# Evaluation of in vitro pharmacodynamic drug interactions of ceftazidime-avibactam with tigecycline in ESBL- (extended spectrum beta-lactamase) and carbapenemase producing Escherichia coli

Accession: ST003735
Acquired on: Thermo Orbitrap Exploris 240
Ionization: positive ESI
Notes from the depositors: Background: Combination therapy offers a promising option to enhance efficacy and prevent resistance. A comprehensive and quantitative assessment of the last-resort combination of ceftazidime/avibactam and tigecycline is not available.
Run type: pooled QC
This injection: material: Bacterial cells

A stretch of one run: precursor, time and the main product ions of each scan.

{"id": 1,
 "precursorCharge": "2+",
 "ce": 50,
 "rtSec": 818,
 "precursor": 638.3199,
 "data": [[228.4171,100],[600.6306,15],[1090.5118,15]]}

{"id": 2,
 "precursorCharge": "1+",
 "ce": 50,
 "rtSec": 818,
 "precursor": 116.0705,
 "data": [[70.0651,100],[116.0706,20]]}

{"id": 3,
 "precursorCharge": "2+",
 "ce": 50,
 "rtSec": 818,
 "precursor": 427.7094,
 "data": [[112.0872,24],[115.0868,22],[129.1026,22],[141.8181,12],[151.3448,14],[155.0453,46],[228.4173,100],[242.7705,14],[311.1462,14],[350.4766,12],[375.8767,13],[411.2134,29],[483.1950,60],[484.1998,15],[540.9453,14],[554.2352,14],[583.2551,17],[611.2534,46]]}

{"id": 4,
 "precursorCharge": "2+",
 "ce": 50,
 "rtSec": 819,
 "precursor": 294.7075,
 "data": [[68.0732,11],[72.0808,100],[84.0807,94],[86.0962,67],[126.3294,11],[129.1023,67],[158.1398,13],[189.5805,11],[228.4068,70],[230.1525,14],[264.3698,14],[278.7946,11],[321.3618,12],[345.7681,12],[393.0478,12]]}

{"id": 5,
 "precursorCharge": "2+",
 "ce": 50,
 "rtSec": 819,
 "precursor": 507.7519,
 "data": [[127.0861,20],[198.5396,20],[213.6912,19],[228.4092,100],[228.4593,29],[239.6522,21],[261.9921,20],[557.2766,36],[564.7238,21],[685.3331,22],[819.0049,22]]}

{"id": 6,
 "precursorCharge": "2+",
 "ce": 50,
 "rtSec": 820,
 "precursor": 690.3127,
 "data": [[144.2900,13],[187.1079,34],[228.4164,100],[362.9184,12]]}

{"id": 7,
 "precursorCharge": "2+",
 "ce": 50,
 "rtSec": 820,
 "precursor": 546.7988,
 "data": [[127.0868,100],[149.1363,48],[155.0806,99],[228.4200,100],[246.1544,47],[287.1127,50],[311.6704,58],[333.3549,50],[466.1750,48],[542.7277,54],[546.8013,65]]}

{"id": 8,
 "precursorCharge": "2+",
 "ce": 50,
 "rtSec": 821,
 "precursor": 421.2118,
 "data": [[103.3364,14],[114.2429,15],[134.9288,13],[228.4174,100],[325.4062,14],[395.7152,14],[401.8418,15],[552.9395,16],[791.4848,16]]}

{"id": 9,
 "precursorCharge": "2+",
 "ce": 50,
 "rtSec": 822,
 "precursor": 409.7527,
 "data": [[129.1024,47],[140.0711,22],[157.9395,23],[203.1032,28],[228.3977,28],[228.4283,100],[417.5474,18],[511.9378,18],[644.8738,18],[668.9010,18]]}

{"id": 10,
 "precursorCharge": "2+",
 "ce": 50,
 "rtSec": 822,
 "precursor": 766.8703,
 "data": [[166.0847,27],[171.0772,36],[186.1241,39],[187.0710,28],[228.4165,100],[246.5170,22],[266.3692,21],[419.0710,26],[465.2061,27],[576.3492,23],[713.7612,26],[1090.5122,66],[1091.5203,43],[1471.3690,27]]}

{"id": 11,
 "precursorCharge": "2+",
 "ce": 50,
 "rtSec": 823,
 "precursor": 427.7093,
 "data": [[110.7975,9],[113.2495,9],[155.0457,17],[228.4233,100],[228.5603,9],[401.6766,10],[483.1953,14],[611.2531,13],[696.7200,11]]}

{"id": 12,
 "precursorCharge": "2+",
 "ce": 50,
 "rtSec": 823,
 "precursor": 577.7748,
 "data": [[129.1026,47],[130.0865,32],[147.1126,35],[171.0760,26],[228.4201,100],[247.4498,28],[371.1292,28],[388.2212,34],[950.9318,30],[1149.2836,26]]}

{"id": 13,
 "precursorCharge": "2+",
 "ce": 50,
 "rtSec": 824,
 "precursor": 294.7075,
 "data": [[72.0807,100],[84.0808,71],[86.0964,51],[106.2947,4],[129.1022,58],[130.0860,8],[147.1132,11],[185.1653,7],[228.4166,27],[230.1504,6],[376.2603,3]]}

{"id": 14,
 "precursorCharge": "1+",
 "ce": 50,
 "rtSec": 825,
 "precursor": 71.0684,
 "data": [[55.0545,3],[71.0684,100]]}

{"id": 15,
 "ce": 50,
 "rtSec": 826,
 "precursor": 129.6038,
 "data": [[56.0494,3],[84.0445,4],[84.0807,100]]}

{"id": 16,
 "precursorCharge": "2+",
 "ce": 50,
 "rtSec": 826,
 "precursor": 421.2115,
 "data": [[94.2656,28],[109.3333,25],[146.5336,20],[156.4485,21],[226.9924,20],[228.3989,41],[228.4293,100],[757.4442,29]]}

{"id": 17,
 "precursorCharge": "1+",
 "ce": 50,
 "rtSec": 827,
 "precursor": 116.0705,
 "data": [[70.0650,100],[116.0705,22]]}

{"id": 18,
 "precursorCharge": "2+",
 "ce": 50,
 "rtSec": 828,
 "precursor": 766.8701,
 "data": [[163.6452,23],[226.5036,25],[228.4025,100],[228.4345,80],[306.8545,22],[424.9642,26],[1090.5154,36]]}

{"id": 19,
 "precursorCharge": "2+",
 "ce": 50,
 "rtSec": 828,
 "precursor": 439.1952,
 "data": [[124.0393,100],[129.1026,25],[228.4116,96],[673.3324,35],[849.2112,13]]}

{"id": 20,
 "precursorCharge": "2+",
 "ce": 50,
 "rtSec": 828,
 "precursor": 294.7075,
 "data": [[69.0699,4],[72.0807,100],[84.0446,3],[84.0807,81],[86.0963,58],[101.1077,4],[120.6482,2],[129.1022,65],[130.0866,5],[130.1066,3],[147.1135,4],[185.1655,5],[185.6385,3],[228.4004,4],[228.4267,6],[230.1509,8],[275.2055,3],[376.2556,4]]}

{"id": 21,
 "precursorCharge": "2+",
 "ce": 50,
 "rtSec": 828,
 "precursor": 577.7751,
 "data": [[125.9726,17],[127.0867,24],[129.1022,26],[143.0816,31],[147.1128,22],[171.0772,41],[228.4053,100],[228.4355,44],[250.4201,20],[388.2209,33],[389.2194,19],[573.9338,19],[929.4229,28],[930.4375,23]]}

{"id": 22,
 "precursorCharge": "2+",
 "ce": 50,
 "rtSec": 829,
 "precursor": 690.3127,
 "data": [[171.0768,21],[183.0141,17],[187.1074,45],[228.4065,100],[228.4373,31],[454.2304,23],[454.5580,18],[749.4851,20],[752.8883,22],[1343.9088,20]]}

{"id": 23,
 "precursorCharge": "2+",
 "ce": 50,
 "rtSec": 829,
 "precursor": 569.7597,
 "data": [[125.2752,19],[163.8969,15],[182.8897,16],[187.1081,30],[191.0999,16],[192.8150,19],[193.8624,17],[225.7873,19],[228.3753,26],[228.4197,100],[228.4782,28],[228.5308,17],[788.8806,17],[1002.4449,19]]}

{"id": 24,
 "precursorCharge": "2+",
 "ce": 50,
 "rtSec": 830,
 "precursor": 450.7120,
 "data": [[159.4409,12],[187.1074,25],[228.4168,100],[291.0774,12],[453.9613,13],[463.4438,11],[497.9057,13],[686.3204,13],[714.3050,14],[838.1437,12]]}

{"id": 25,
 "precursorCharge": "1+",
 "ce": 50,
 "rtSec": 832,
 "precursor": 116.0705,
 "data": [[70.0651,100],[116.0705,22]]}

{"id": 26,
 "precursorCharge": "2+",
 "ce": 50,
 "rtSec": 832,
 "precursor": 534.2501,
 "data": [[156.5686,44],[186.1018,49],[228.4251,100],[288.2876,52],[481.2546,87],[897.3937,56]]}

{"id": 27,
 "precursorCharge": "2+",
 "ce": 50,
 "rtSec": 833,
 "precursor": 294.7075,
 "data": [[72.0807,100],[74.0689,10],[84.0807,99],[86.0964,45],[101.1076,10],[129.1025,57],[129.2522,10],[205.4643,10],[228.4212,28],[230.1495,12]]}

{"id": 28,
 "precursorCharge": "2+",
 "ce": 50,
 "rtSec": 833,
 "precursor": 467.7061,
 "data": [[124.0392,100],[140.4711,19],[228.3855,35],[228.4024,53],[228.4491,41],[730.3469,53]]}

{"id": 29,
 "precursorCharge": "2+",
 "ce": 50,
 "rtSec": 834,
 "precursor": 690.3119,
 "data": [[143.0814,42],[171.0765,39],[187.1081,100],[228.4086,43],[228.4343,18],[244.1316,15],[357.1759,28],[448.2017,24],[454.2318,52],[600.2788,16],[628.2670,41],[756.3204,20],[798.3506,43],[895.3867,19],[926.3983,20]]}

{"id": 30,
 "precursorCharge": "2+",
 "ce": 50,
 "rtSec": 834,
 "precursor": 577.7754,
 "data": [[165.3394,15],[171.0771,35],[228.4249,100],[291.1664,16],[573.2931,17],[925.5806,19]]}

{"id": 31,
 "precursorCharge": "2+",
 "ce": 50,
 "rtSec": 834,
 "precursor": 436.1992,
 "data": [[101.0343,19],[101.9619,16],[116.1342,19],[187.1078,25],[228.4115,100],[228.4561,21],[236.4560,23],[360.3170,23],[657.2995,24],[685.2871,36]]}

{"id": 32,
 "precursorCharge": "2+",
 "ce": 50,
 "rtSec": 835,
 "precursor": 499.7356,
 "data": [[141.9106,20],[228.4273,100],[233.3979,21],[276.1659,30]]}

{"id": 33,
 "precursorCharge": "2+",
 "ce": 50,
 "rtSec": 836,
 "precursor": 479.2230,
 "data": [[140.0639,58],[141.0664,63],[166.4139,56],[228.4143,100],[245.0063,55],[429.6304,59],[714.3267,58]]}

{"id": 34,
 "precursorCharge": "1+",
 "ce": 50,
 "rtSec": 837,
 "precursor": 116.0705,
 "data": [[70.0651,100],[116.0705,22]]}

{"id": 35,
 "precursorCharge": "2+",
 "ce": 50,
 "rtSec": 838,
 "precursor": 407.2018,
 "data": [[88.6539,6],[89.9705,7],[97.7044,7],[107.3972,8],[115.0864,8],[228.4173,100]]}

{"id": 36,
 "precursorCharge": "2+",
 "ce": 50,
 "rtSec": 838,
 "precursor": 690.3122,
 "data": [[143.0818,30],[155.0814,27],[171.0767,37],[187.1072,100],[228.3999,37],[228.4317,47],[357.1783,38],[378.2967,15],[448.1984,27],[454.2307,57],[628.2727,40],[667.0349,17],[756.3276,27],[798.3393,40],[926.3859,26],[1065.4408,21],[1172.5065,15],[1251.5457,17]]}

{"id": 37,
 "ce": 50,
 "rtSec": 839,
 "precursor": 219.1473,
 "data": [[56.0495,5],[60.0443,3],[74.0600,3],[84.0807,99],[85.0840,100],[86.0964,3],[129.1021,4],[130.0869,4],[130.1060,6],[131.0899,6],[147.1129,3],[148.1167,4],[202.1264,6]]}

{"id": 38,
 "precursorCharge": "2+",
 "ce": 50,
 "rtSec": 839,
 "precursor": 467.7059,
 "data": [[124.0395,100],[168.1701,26],[228.4034,58],[228.4332,36],[234.7166,27],[539.9092,26],[577.5037,25],[730.3445,40]]}

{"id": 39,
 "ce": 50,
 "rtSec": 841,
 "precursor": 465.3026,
 "data": [[70.0651,100],[86.0601,89],[116.1139,52],[149.1157,48]]}

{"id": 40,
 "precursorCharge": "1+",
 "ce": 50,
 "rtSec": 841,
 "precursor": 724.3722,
 "data": [[112.0872,30],[127.0868,20],[155.0830,9],[169.1081,16],[414.1976,14],[511.2528,13],[519.2047,9],[559.4149,9],[566.6937,8],[694.2963,10],[707.3502,21],[724.3734,100]]}

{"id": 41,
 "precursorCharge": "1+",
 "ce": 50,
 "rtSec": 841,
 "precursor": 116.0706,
 "data": [[70.0651,100],[116.0706,20]]}

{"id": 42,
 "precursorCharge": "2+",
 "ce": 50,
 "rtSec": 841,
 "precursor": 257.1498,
 "data": [[70.0649,23],[84.0808,82],[85.0398,5],[98.0600,42],[98.0964,100],[110.0714,17],[112.0756,8],[126.0552,10],[129.1025,17],[139.0868,33],[168.0901,6],[195.1492,8],[223.1437,38],[228.4185,17],[240.1711,7],[275.0836,5],[352.8345,4],[506.3973,5]]}

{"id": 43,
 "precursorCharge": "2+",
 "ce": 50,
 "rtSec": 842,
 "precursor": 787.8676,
 "data": [[190.1424,7],[228.3998,71],[228.4322,100],[387.5930,8],[605.9654,9],[686.3229,8],[787.8736,23],[1221.0461,9]]}

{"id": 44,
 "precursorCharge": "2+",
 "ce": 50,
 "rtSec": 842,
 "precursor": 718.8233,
 "data": [[171.0780,12],[175.7148,12],[228.4174,100],[462.5730,14],[790.3926,15],[1427.8243,14]]}

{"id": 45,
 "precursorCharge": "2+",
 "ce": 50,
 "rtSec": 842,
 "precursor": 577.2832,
 "data": [[129.1023,100],[130.0866,53],[147.1131,91],[173.1293,58],[198.1254,26],[228.4154,68],[245.1135,21],[262.1410,73],[360.1372,23],[377.1668,89],[484.1231,16]]}

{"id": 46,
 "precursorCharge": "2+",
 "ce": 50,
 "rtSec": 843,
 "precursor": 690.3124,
 "data": [[143.0813,23],[169.1084,27],[171.0759,30],[187.1086,100],[228.4017,38],[228.4312,44],[357.1801,36],[448.2061,26],[454.2269,46],[582.9538,21],[628.2664,37],[798.3405,42]]}

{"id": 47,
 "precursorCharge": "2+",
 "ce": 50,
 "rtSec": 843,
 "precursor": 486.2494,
 "data": [[129.1025,43],[168.9027,22],[176.6796,19],[228.4103,100],[250.4218,18],[331.2070,22]]}

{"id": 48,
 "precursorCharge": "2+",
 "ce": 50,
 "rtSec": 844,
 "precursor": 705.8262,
 "data": [[228.3407,15],[228.4083,100],[228.4574,32],[244.1299,18],[341.8568,15],[348.4849,17],[748.4479,17],[1020.5073,17]]}

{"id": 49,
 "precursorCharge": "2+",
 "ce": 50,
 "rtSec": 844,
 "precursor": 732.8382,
 "data": [[170.3477,63],[228.4038,75],[228.4303,100]]}

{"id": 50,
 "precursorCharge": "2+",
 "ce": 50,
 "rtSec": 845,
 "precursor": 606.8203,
 "data": [[129.1023,69],[130.0881,58],[143.0815,91],[171.0774,100],[202.3900,40],[228.4061,70],[228.4312,53],[334.6160,52],[466.2045,47],[671.0194,45],[797.4349,93],[893.4245,48]]}

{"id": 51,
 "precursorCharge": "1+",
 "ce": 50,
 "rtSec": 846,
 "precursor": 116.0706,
 "data": [[70.0651,100],[116.0706,25]]}

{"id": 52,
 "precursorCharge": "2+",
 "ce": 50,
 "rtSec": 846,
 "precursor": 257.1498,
 "data": [[65.4692,4],[68.0495,4],[70.0651,31],[84.0807,74],[98.0600,46],[98.0964,100],[110.0712,29],[112.1127,4],[126.0553,13],[129.1021,8],[139.0867,23],[195.1493,5],[223.1438,27],[228.3958,17],[228.4276,65],[240.1712,4],[240.5669,4],[340.1689,4]]}

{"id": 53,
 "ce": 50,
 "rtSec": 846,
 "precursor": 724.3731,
 "data": [[86.0603,18],[112.0871,33],[127.0871,27],[155.0824,16],[169.1087,37],[197.1054,12],[219.9441,9],[244.1287,16],[414.1992,15],[511.2501,15],[707.3569,18],[724.3740,100]]}

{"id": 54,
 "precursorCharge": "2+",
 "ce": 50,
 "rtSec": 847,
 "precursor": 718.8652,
 "data": [[171.0761,34],[187.1085,34],[223.5464,15],[228.4304,42],[388.8148,16],[625.3008,29],[718.8640,100],[1035.4999,17]]}

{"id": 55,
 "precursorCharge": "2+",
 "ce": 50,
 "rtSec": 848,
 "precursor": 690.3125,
 "data": [[143.0807,58],[171.0773,59],[187.1086,42],[228.3992,67],[228.4305,100],[243.0477,35],[357.1730,42],[494.8436,43],[562.0428,38]]}

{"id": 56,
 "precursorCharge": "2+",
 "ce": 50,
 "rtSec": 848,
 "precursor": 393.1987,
 "data": [[84.0806,87],[86.0600,63],[125.0705,9],[129.1026,17],[130.0868,37],[143.0817,11],[147.1129,11],[153.0659,24],[193.0679,9],[195.0777,28],[228.4177,100],[237.0992,12],[370.1844,17],[398.1817,17],[568.2443,15],[611.2905,17],[612.2863,10],[655.8798,10]]}

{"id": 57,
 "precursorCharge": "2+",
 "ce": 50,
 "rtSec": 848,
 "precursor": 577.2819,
 "data": [[129.1024,26],[130.0863,18],[147.1130,17],[153.6994,11],[173.1278,16],[207.0878,13],[228.4176,100],[250.7522,12],[262.1401,22],[352.8438,12],[377.1690,14],[473.1278,12],[613.0985,12],[632.4951,12]]}

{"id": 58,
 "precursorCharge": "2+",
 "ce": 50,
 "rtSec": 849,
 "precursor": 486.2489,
 "data": [[110.0701,11],[121.0310,11],[129.1028,26],[194.2743,12],[198.8825,12],[228.4063,100],[228.4385,31],[270.8820,12],[331.2081,20],[355.4753,12],[423.5933,13],[533.2275,12],[631.3505,15],[711.0712,14],[847.7943,12]]}

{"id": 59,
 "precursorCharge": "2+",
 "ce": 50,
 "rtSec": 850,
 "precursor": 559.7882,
 "data": [[122.6925,15],[129.1034,20],[151.7828,13],[169.1085,22],[203.9259,14],[217.0056,13],[228.4094,100],[296.3139,16],[495.7568,16],[559.7897,52],[702.8273,14],[1055.8344,16],[1098.8970,15]]}

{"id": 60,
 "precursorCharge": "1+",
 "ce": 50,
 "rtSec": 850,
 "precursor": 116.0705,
 "data": [[70.0651,100],[116.0705,22]]}

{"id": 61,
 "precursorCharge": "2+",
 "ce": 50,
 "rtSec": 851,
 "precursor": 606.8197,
 "data": [[129.1023,53],[143.0822,28],[146.6492,24],[171.0766,66],[228.4023,100],[228.4340,62],[352.9780,24],[793.4180,27],[797.4266,37]]}

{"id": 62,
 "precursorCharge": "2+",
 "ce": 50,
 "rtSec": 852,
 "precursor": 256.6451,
 "data": [[70.0651,16],[83.0605,10],[84.0808,100],[86.0965,16],[98.0600,25],[98.0966,50],[110.0714,86],[112.0757,9],[126.0551,8],[129.1026,11],[130.0868,7],[139.0869,8],[178.1341,8],[211.1444,11],[223.1488,11],[228.4105,64],[228.4408,7],[251.1531,7]]}

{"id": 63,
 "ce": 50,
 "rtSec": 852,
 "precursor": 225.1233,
 "data": [[56.0492,35],[58.0649,100],[70.0652,26],[84.0445,92],[84.0810,30],[86.0965,59],[98.0604,36],[111.0554,50],[168.0693,91],[225.1254,64]]}

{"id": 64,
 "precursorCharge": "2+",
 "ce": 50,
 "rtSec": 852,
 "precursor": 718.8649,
 "data": [[155.0819,7],[171.0758,21],[180.1801,5],[187.1074,22],[228.4008,9],[228.4279,10],[244.1296,8],[357.1769,12],[439.1992,7],[526.7862,6],[625.3011,9],[625.7995,9],[633.8109,7],[683.3489,14],[718.8661,100],[893.4300,8],[1063.5229,9],[1249.5934,10]]}

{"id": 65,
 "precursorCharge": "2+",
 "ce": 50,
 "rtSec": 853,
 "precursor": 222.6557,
 "data": [[60.0556,30],[63.6387,6],[70.0650,100],[82.0654,8],[86.0903,6],[86.0965,13],[107.1173,7],[112.0874,10],[116.0712,7],[150.0916,7],[175.1197,9],[216.4688,7],[228.3993,14],[228.4307,29],[228.6057,6],[231.8245,7],[288.2039,11],[345.0352,6]]}

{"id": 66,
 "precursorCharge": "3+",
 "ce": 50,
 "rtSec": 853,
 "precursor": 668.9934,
 "data": [[171.0764,21],[187.1078,30],[190.3046,26],[228.4264,53],[357.1720,26],[399.7707,19],[501.0740,20],[631.3195,21],[647.6622,85],[647.9843,100],[648.3268,51],[869.4323,20],[1483.9547,23]]}

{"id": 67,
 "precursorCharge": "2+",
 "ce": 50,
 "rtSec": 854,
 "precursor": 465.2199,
 "data": [[143.0818,17],[163.5148,12],[171.0773,18],[204.1227,12],[228.4056,100],[228.4377,35],[388.2197,17],[505.3025,12],[530.3019,13],[611.4778,12]]}

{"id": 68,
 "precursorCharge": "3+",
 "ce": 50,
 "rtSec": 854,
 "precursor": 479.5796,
 "data": [[155.4617,25],[171.2752,27],[198.9851,27],[228.4288,100],[288.7997,25],[338.4829,24],[540.7654,34],[633.8132,39],[672.2907,30],[972.7812,30],[1025.9883,31],[1261.4985,30]]}

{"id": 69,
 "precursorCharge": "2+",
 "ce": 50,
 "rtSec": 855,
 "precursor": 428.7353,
 "data": [[103.0344,7],[129.1025,32],[158.0929,8],[175.1194,10],[228.4225,100],[331.2097,10],[364.7072,11],[446.2333,10],[631.3429,14],[652.5356,8],[728.5179,8]]}

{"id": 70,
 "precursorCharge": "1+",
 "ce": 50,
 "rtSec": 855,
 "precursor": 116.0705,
 "data": [[70.0651,100],[116.0706,21]]}

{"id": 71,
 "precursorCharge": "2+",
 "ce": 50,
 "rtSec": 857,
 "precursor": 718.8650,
 "data": [[155.0806,4],[161.8845,4],[171.0759,17],[187.1084,21],[210.0689,4],[228.3963,5],[228.4234,13],[304.4054,3],[357.1793,7],[451.7783,4],[625.2986,15],[625.7932,5],[683.3531,10],[683.8425,6],[718.8661,100],[1063.5317,10],[1118.4722,4],[1249.5869,5]]}

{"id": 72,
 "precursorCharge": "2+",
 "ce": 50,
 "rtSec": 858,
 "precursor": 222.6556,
 "data": [[60.0556,30],[60.2883,6],[70.0650,100],[71.0488,6],[82.0652,11],[86.0965,14],[91.6390,5],[110.0608,5],[110.0707,7],[112.0871,10],[137.9474,6],[165.1177,7],[172.8818,7],[175.1197,8],[228.3955,13],[228.4271,41],[280.3322,6],[288.2007,8]]}

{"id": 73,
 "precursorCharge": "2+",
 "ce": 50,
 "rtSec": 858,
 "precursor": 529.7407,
 "data": [[129.1024,52],[141.5355,22],[143.0809,27],[193.5359,20],[203.1031,28],[228.4022,100],[228.4343,73],[293.3905,22]]}

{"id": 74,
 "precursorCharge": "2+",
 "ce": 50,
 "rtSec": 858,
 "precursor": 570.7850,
 "data": [[127.0866,7],[129.1023,39],[145.0605,6],[147.1119,6],[155.0804,7],[173.0553,8],[228.3946,13],[228.4249,100],[359.1484,7],[769.3831,15],[845.0598,7],[896.4161,7]]}
